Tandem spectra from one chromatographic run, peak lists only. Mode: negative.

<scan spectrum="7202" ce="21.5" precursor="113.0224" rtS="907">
<mz>68.9942</mz>
<intensity>100</intensity>
</scan>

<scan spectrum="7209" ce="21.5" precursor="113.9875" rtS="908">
<mz>68.9942 69.9976 74.0291 94.9267 113.9875</mz>
<intensity>96 100 3 4 19</intensity>
</scan>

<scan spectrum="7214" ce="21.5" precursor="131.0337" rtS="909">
<mz>83.9572 85.0643 87.0436 113.9248 131.0336</mz>
<intensity>22 45 100 78 33</intensity>
</scan>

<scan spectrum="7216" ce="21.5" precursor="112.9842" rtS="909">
<mz>68.9942 112.9841</mz>
<intensity>100 10</intensity>
</scan>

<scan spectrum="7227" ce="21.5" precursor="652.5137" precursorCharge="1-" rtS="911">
<mz>68.9941 112.9842 302.0219 307.9763 351.2606 389.9663 394.1298 426.6574 596.4413</mz>
<intensity>12 100 5 5 5 5 5 6 5</intensity>
</scan>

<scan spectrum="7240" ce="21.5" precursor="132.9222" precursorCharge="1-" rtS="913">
<mz>100.9321 115.9194 116.9194 132.9223</mz>
<intensity>5 100 7 20</intensity>
</scan>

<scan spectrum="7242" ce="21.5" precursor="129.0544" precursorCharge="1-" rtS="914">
<mz>69.0492 69.0535 85.0280 95.8698 124.0173 129.0542</mz>
<intensity>100 26 4 5 4 5</intensity>
</scan>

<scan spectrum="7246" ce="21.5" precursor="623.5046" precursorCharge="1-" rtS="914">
<mz>81.1035 112.1287 148.0116 205.1599 352.6574 370.4561 623.5042</mz>
<intensity>2 2 2 4 2 3 100</intensity>
</scan>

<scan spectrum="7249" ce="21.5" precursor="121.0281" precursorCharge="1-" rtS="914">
<mz>52.9682 53.5186 54.3059 64.0281 71.2344 71.2374 107.3039 111.6214 111.8060 121.0281</mz>
<intensity>3 4 3 3 18 4 3 3 3 100</intensity>
</scan>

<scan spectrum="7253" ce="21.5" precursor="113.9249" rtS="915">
<mz>68.9942 69.9976 97.9302 113.9249</mz>
<intensity>100 88 6 37</intensity>
</scan>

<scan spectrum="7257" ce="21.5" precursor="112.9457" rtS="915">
<mz>68.9942</mz>
<intensity>100</intensity>
</scan>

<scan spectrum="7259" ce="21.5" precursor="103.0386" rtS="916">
<mz>50.8518 57.0330 59.0486 65.2556 70.3977 70.8537 70.8579 103.0385</mz>
<intensity>11 100 16 13 11 31 44 37</intensity>
</scan>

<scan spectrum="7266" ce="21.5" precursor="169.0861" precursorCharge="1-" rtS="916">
<mz>70.9288 71.0485 123.0800 125.0593 125.0959 143.9014 154.1462 169.0864</mz>
<intensity>36 12 5 8 100 5 6 31</intensity>
</scan>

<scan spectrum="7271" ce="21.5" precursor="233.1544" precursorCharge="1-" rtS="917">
<mz>51.0199 83.0484 122.0167 128.1002 130.0004 233.1543</mz>
<intensity>2 3 2 1 1 100</intensity>
</scan>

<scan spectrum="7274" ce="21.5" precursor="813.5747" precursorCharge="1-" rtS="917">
<mz>92.0511 112.9355 269.2484 279.2322 336.8718</mz>
<intensity>11 10 100 65 10</intensity>
</scan>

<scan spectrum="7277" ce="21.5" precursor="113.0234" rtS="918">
<mz>68.9942</mz>
<intensity>100</intensity>
</scan>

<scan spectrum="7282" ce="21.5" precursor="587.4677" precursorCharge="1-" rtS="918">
<mz>69.9191 70.9704 85.8793 122.1628 157.0201 185.9302 205.0183 205.9822 435.0403 587.4679</mz>
<intensity>3 3 3 3 3 3 3 3 4 100</intensity>
</scan>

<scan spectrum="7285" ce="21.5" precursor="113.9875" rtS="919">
<mz>56.9770 57.0328 62.9062 62.9757 68.9942 69.9976 72.9567 97.9301 113.9878</mz>
<intensity>3 4 3 3 100 93 3 9 20</intensity>
</scan>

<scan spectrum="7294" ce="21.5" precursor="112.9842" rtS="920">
<mz>68.9942 112.9842</mz>
<intensity>100 11</intensity>
</scan>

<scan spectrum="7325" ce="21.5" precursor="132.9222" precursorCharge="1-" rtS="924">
<mz>100.9320 115.9193 116.9195 132.9220</mz>
<intensity>6 100 5 20</intensity>
</scan>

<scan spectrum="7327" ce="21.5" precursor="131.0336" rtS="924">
<mz>52.9746 69.9318 85.0643 87.0436 99.9241 113.9248 131.0335</mz>
<intensity>15 12 16 30 38 100 16</intensity>
</scan>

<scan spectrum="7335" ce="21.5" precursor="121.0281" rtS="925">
<mz>51.0712 121.0282</mz>
<intensity>4 100</intensity>
</scan>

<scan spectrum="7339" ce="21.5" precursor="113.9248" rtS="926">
<mz>66.9154 68.9942 69.9976 97.9299 113.9248</mz>
<intensity>2 100 84 9 89</intensity>
</scan>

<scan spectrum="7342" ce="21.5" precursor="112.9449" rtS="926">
<mz>68.9942</mz>
<intensity>100</intensity>
</scan>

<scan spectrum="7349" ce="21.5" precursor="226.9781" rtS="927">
<mz>68.9942 112.9842</mz>
<intensity>7 100</intensity>
</scan>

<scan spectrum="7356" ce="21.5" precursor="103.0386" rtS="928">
<mz>52.9699 57.0331 59.0487 70.9235 103.0385</mz>
<intensity>18 100 25 94 43</intensity>
</scan>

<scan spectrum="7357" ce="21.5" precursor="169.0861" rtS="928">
<mz>54.0538 62.0504 122.9656 125.0958 147.1407 165.1109 169.0860</mz>
<intensity>5 4 4 100 4 4 29</intensity>
</scan>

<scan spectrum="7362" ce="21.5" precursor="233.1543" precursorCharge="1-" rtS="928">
<mz>70.9591 70.9655 70.9688 83.0488 200.9390 201.9391 233.1544</mz>
<intensity>2 7 2 2 2 2 100</intensity>
</scan>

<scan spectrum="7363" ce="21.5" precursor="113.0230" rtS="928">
<mz>68.9942</mz>
<intensity>100</intensity>
</scan>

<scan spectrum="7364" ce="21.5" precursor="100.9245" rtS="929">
<mz>50.0160 100.9246</mz>
<intensity>2 100</intensity>
</scan>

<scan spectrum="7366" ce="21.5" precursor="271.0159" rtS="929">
<mz>68.1741 71.2318 71.2358 112.9842 213.5352 235.0499</mz>
<intensity>7 19 24 100 8 8</intensity>
</scan>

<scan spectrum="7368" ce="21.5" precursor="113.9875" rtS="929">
<mz>59.0486 68.9942 69.9976 82.0798 82.9320 90.1171 97.9297 113.9876</mz>
<intensity>3 100 84 2 2 2 9 19</intensity>
</scan>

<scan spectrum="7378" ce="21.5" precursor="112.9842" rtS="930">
<mz>68.9942 112.9842</mz>
<intensity>100 11</intensity>
</scan>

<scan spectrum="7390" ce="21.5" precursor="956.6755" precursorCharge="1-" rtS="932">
<mz>82.0586 279.2012 279.2328 476.2778 738.3720 738.5082 739.5088</mz>
<intensity>4 2 75 5 3 100 3</intensity>
</scan>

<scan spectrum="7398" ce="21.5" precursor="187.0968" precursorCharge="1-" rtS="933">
<mz>52.9187 99.9246 113.9246 125.0960 142.8971 143.8975 158.8918 159.8928 187.0968</mz>
<intensity>4 4 8 41 16 14 17 28 100</intensity>
</scan>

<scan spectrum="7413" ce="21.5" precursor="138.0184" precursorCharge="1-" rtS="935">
<mz>52.3592 71.2312 71.2350 83.4813 85.4581 108.0201 138.0184</mz>
<intensity>5 10 14 5 5 8 100</intensity>
</scan>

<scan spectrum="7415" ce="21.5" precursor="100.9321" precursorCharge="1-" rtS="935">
<mz>71.2219 100.9321</mz>
<intensity>5 100</intensity>
</scan>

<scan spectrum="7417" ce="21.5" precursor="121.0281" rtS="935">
<mz>64.8534 67.4138 91.7476 97.2675 102.1894 118.6029 121.0281</mz>
<intensity>3 4 3 13 4 3 100</intensity>
</scan>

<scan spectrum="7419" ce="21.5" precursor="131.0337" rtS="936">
<mz>59.0123 85.0641 87.0435 99.9243 113.9249 122.8433 131.0338</mz>
<intensity>13 27 40 38 100 12 16</intensity>
</scan>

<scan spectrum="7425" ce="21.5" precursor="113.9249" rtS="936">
<mz>59.0486 65.0858 68.9942 69.9976 97.9297 113.9248</mz>
<intensity>3 2 100 95 10 74</intensity>
</scan>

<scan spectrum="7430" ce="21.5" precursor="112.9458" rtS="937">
<mz>68.9942</mz>
<intensity>100</intensity>
</scan>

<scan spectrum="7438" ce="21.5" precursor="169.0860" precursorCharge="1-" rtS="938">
<mz>55.0172 80.9703 125.0958 164.0016 169.0860</mz>
<intensity>5 5 100 5 34</intensity>
</scan>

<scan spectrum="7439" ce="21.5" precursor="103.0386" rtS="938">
<mz>57.0330 59.0487 100.9246 103.0387</mz>
<intensity>100 21 18 43</intensity>
</scan>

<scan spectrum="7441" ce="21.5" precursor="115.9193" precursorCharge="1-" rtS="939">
<mz>99.9243 115.9193</mz>
<intensity>11 100</intensity>
</scan>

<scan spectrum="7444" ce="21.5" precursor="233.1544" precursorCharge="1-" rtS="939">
<mz>83.0494 128.8941 131.0512 186.1421 188.9422 201.9388 233.1544</mz>
<intensity>2 2 2 2 2 2 100</intensity>
</scan>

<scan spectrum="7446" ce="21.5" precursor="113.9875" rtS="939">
<mz>57.0330 66.0854 68.9942 69.9976 70.9370 70.9631 70.9667 97.9299 113.9877</mz>
<intensity>4 2 100 97 2 14 4 9 17</intensity>
</scan>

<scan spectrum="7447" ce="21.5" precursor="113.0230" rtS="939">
<mz>68.9942</mz>
<intensity>100</intensity>
</scan>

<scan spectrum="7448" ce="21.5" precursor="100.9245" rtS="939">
<mz>60.0759 89.8994 100.9245</mz>
<intensity>2 3 100</intensity>
</scan>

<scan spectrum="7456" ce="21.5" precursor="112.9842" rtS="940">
<mz>68.9942 112.9842</mz>
<intensity>100 9</intensity>
</scan>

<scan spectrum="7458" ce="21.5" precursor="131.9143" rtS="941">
<mz>52.0923 55.4745 71.2293 71.2314 71.2354 73.3340 99.9242 100.9319 115.9193</mz>
<intensity>2 3 2 6 7 2 12 5 100</intensity>
</scan>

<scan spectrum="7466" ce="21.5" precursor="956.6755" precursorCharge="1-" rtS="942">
<mz>71.0531 71.0572 82.0582 165.9676 279.2330 279.2643 476.2773 552.4774 724.9266 738.5085</mz>
<intensity>12 6 4 3 81 4 5 3 3 100</intensity>
</scan>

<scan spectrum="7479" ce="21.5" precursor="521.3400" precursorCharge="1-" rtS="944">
<mz>50.5169 51.4193 57.5804 57.9279 71.2335 71.2373 73.3083 73.6553 90.3081 92.8530 121.7002 170.5460 390.1960 521.3406</mz>
<intensity>4 3 4 5 18 6 3 4 3 4 4 4 4 100</intensity>
</scan>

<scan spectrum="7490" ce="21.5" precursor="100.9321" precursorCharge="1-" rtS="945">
<mz>79.0327 100.9321</mz>
<intensity>1 100</intensity>
</scan>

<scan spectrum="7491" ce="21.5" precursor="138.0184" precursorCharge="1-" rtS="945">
<mz>71.0882 92.9404 93.0702 108.0204 138.0184</mz>
<intensity>17 4 4 10 100</intensity>
</scan>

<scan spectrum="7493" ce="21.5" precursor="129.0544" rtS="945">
<mz>79.9824 85.0279 129.0545</mz>
<intensity>36 100 41</intensity>
</scan>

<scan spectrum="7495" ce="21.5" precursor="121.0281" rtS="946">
<mz>70.6598 72.8505 94.0280 110.3453 121.0280</mz>
<intensity>26 3 4 4 100</intensity>
</scan>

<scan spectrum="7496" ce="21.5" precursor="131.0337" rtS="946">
<mz>85.0642 87.0435 99.9243 113.9249 131.0338</mz>
<intensity>40 68 45 100 31</intensity>
</scan>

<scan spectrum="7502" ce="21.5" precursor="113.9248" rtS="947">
<mz>59.0486 63.0118 68.9942 69.9976 70.9443 97.9299 113.9248</mz>
<intensity>4 2 100 100 14 9 87</intensity>
</scan>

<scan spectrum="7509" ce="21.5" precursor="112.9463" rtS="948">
<mz>68.9942</mz>
<intensity>100</intensity>
</scan>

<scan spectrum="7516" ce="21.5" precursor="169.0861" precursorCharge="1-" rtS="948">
<mz>71.0487 125.0959 169.0860</mz>
<intensity>8 100 34</intensity>
</scan>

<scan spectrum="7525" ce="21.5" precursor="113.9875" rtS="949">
<mz>59.9486 68.9942 69.9976 97.9244 97.9297 100.9679 113.9879</mz>
<intensity>2 100 87 4 15 2 20</intensity>
</scan>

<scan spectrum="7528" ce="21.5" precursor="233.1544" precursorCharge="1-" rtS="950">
<mz>81.0038 83.0487 88.9609 118.8855 159.0654 159.8923 200.9396 201.9413 233.1543</mz>
<intensity>2 2 1 2 2 1 3 3 100</intensity>
</scan>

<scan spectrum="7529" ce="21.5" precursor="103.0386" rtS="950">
<mz>57.0331 59.0488 100.9246 103.0385</mz>
<intensity>100 16 30 42</intensity>
</scan>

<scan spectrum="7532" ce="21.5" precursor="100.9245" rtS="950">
<mz>70.3694 100.9245</mz>
<intensity>17 100</intensity>
</scan>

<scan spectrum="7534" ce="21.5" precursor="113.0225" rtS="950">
<mz>68.9942 69.0434 69.0477</mz>
<intensity>100 2 3</intensity>
</scan>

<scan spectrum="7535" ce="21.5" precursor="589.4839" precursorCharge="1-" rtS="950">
<mz>69.9687 69.9729 123.9558 358.7126 589.4830</mz>
<intensity>11 13 2 2 100</intensity>
</scan>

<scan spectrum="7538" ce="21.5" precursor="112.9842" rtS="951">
<mz>68.9942 112.9842</mz>
<intensity>100 11</intensity>
</scan>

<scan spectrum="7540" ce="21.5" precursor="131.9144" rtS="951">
<mz>69.6528 69.6571 99.9242 100.9318 115.9194</mz>
<intensity>15 7 10 7 100</intensity>
</scan>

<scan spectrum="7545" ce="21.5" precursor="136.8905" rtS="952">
<mz>93.0332 93.0440 136.8904</mz>
<intensity>17 6 100</intensity>
</scan>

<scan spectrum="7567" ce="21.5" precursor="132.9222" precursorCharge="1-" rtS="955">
<mz>100.9322 115.9193 116.9195 132.9221</mz>
<intensity>5 100 4 18</intensity>
</scan>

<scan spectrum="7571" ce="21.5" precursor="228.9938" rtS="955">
<mz>70.8907 112.9843 182.9875 196.9156 199.8501</mz>
<intensity>76 48 100 93 21</intensity>
</scan>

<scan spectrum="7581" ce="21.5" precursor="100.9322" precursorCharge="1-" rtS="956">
<mz>79.9580 100.9321</mz>
<intensity>1 100</intensity>
</scan>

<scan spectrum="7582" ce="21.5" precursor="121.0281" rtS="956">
<mz>56.9659 71.0854 71.0896 94.1032 121.0281</mz>
<intensity>3 15 9 4 100</intensity>
</scan>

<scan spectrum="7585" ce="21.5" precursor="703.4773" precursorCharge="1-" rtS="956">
<mz>57.9788 112.9842 141.1195 589.4835 589.5792 642.1863</mz>
<intensity>3 17 4 100 5 4</intensity>
</scan>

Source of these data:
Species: Solanum lycopersicum
Mass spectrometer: Thermo Q Exactive Plus Orbitrap
Study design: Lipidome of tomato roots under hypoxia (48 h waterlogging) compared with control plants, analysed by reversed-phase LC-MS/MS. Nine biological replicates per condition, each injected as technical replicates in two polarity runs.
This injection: material: roots; method: C30 reversed phase, negative mode; extract: isopropanol/chloroform/methanol lipid extraction; strain: Moneymaker; treatment: control (no waterlogging)
Dataset: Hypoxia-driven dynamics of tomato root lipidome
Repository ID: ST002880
